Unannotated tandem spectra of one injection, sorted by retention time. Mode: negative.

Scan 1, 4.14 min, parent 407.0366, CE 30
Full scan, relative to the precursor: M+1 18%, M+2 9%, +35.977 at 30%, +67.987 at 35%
HIGH: m/z 139.019 271.062
MID: m/z 101.890 208.792 236.052 278.335 303.350 339.050 360.955

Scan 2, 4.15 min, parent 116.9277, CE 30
HIGH: m/z 116.928
MID: m/z 99.926
LOW: m/z 66.882

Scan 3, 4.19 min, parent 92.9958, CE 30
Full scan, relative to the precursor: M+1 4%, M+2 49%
HIGH: m/z 92.996
MID: m/z 65.015 65.998

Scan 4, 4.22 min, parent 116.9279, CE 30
HIGH: m/z 116.928
MID: m/z 99.926
LOW: m/z 73.029 103.965

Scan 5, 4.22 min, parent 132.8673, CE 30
HIGH: m/z 132.867
LOW: m/z 56.882 59.675 67.287 104.568 106.122 122.579

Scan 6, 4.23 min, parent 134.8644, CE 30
HIGH: m/z 134.865
LOW: m/z 59.512 65.410 65.853 66.411 66.999 70.753 72.360 72.426 91.474

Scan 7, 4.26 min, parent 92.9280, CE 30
HIGH: m/z 92.928
MID: m/z 65.015 73.075

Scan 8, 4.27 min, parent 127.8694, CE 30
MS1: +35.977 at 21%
HIGH: m/z 127.869
MID: m/z 60.954 88.106 106.047

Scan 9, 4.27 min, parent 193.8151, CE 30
HIGH: m/z 158.846 193.815

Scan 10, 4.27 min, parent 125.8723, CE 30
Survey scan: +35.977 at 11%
HIGH: m/z 125.873
MID: m/z 73.117
LOW: m/z 51.425 96.899

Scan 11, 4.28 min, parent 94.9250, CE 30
HIGH: m/z 94.925
MID: m/z 75.956 76.970

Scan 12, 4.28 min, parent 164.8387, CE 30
HIGH: m/z 164.836
LOW: m/z 116.995

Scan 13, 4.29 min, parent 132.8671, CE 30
HIGH: m/z 132.867
LOW: m/z 54.104 61.830 77.592 81.299 101.468 106.091 106.579 112.706 112.838

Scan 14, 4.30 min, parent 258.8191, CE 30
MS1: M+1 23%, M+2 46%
HIGH: m/z 220.845 222.842
LOW: m/z 192.988 258.819

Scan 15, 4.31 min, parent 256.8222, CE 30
HIGH: m/z 220.845

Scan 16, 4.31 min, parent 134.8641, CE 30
HIGH: m/z 134.865
LOW: m/z 59.021 99.925

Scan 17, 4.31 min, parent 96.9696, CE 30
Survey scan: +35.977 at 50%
HIGH: m/z 78.959
MID: m/z 96.969

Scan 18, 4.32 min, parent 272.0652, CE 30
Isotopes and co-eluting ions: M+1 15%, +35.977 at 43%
HIGH: m/z 139.019 140.022 272.065

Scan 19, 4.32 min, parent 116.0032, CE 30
HIGH: m/z 90.124 99.926 110.075

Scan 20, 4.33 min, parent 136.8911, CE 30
HIGH: m/z 136.891
LOW: m/z 78.959 79.943

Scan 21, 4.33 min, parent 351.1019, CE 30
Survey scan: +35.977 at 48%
HIGH: m/z 61.026 61.087 270.989 280.835

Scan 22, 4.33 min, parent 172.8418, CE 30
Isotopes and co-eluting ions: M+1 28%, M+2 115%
HIGH: m/z 172.843
MID: m/z 104.995 132.990 152.997 154.947
LOW: m/z 86.034 164.040

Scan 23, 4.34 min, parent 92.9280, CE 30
HIGH: m/z 92.928
MID: m/z 65.015

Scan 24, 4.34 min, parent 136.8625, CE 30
HIGH: m/z 136.862
MID: m/z 99.926
LOW: m/z 70.956 108.899

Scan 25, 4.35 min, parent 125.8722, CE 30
HIGH: m/z 125.872
MID: m/z 83.049 115.046

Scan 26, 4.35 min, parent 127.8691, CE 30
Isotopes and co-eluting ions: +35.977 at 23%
HIGH: m/z 127.870
MID: m/z 60.420 94.047 121.195

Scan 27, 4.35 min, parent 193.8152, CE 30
HIGH: m/z 158.846 193.815

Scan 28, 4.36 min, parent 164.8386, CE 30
HIGH: m/z 164.836

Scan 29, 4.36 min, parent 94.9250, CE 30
HIGH: m/z 94.925
MID: m/z 56.732 76.970

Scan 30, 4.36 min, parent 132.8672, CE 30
HIGH: m/z 132.867
LOW: m/z 52.027 65.014 98.009 104.995

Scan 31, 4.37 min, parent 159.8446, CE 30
HIGH: m/z 159.845
MID: m/z 74.025
LOW: m/z 98.025 116.034

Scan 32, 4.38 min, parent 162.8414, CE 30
HIGH: m/z 162.839
LOW: m/z 162.806

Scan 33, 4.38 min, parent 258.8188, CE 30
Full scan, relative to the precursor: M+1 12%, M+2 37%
HIGH: m/z 220.845 222.842
LOW: m/z 258.821

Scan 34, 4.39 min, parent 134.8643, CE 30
HIGH: m/z 134.865
LOW: m/z 99.926

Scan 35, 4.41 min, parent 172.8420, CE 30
HIGH: m/z 154.947 172.843
MID: m/z 104.996 128.878 132.990 152.996
LOW: m/z 53.990 61.907 65.004

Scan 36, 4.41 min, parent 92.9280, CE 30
HIGH: m/z 92.928
MID: m/z 65.014 73.012

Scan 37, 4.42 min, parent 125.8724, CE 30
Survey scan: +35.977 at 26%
HIGH: m/z 125.873
MID: m/z 99.752

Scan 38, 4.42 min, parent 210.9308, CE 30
HIGH: m/z 131.856 170.988 174.953 190.993

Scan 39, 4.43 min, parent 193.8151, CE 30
HIGH: m/z 158.846 193.815

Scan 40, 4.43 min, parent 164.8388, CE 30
HIGH: m/z 164.836
LOW: m/z 164.869

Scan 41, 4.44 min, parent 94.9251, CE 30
HIGH: m/z 94.925
MID: m/z 64.979 76.970 80.114

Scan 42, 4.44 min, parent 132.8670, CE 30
HIGH: m/z 132.867
LOW: m/z 62.827 76.394 90.430 97.530

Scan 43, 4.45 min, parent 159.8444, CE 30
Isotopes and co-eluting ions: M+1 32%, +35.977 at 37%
HIGH: m/z 159.844
LOW: m/z 73.960 140.169

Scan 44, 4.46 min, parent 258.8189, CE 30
HIGH: m/z 220.845 222.842
MID: m/z 258.818

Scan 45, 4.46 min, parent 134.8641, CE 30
HIGH: m/z 134.865
LOW: m/z 79.001 99.926

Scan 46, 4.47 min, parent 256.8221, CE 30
HIGH: m/z 220.845

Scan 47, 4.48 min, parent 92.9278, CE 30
HIGH: m/z 92.928
MID: m/z 65.015

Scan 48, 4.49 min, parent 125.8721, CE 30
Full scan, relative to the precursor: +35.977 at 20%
HIGH: m/z 125.872
MID: m/z 51.564 54.192 55.393 57.475 58.070 58.107 84.180 89.485 106.306

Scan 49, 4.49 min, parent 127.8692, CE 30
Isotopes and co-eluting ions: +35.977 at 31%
HIGH: m/z 127.870
MID: m/z 61.061 67.345 71.697 78.524 118.257

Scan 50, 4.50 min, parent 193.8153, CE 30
HIGH: m/z 158.846 193.815

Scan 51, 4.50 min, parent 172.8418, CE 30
HIGH: m/z 172.843
MID: m/z 154.947
LOW: m/z 91.128 111.081 128.878 132.989

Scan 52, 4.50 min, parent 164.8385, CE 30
HIGH: m/z 164.837
LOW: m/z 164.870

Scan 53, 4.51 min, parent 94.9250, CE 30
HIGH: m/z 94.925
LOW: m/z 70.444 91.634

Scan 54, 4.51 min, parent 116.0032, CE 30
HIGH: m/z 64.757 89.014 91.080 99.926

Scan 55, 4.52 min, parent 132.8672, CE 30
HIGH: m/z 132.867
LOW: m/z 53.990 69.086 104.889

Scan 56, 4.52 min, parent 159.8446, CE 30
HIGH: m/z 159.845
LOW: m/z 54.605 67.772

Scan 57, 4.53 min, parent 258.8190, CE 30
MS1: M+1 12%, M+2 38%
HIGH: m/z 220.845 222.842
MID: m/z 154.992 174.999
LOW: m/z 94.926 192.988 238.996

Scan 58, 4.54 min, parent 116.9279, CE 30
HIGH: m/z 116.928
MID: m/z 73.030 99.926
LOW: m/z 51.897

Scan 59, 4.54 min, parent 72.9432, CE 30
HIGH: m/z 62.405 65.852

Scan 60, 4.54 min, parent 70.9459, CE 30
HIGH: m/z 54.561 55.770

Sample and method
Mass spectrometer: Thermo Q Exactive HF hybrid Orbitrap
Run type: pooled QC
Sample: material: HEK cells; chromatography: HILIC; XBridge BEH Amide (100 x 2.1mm,2.5um)
Project: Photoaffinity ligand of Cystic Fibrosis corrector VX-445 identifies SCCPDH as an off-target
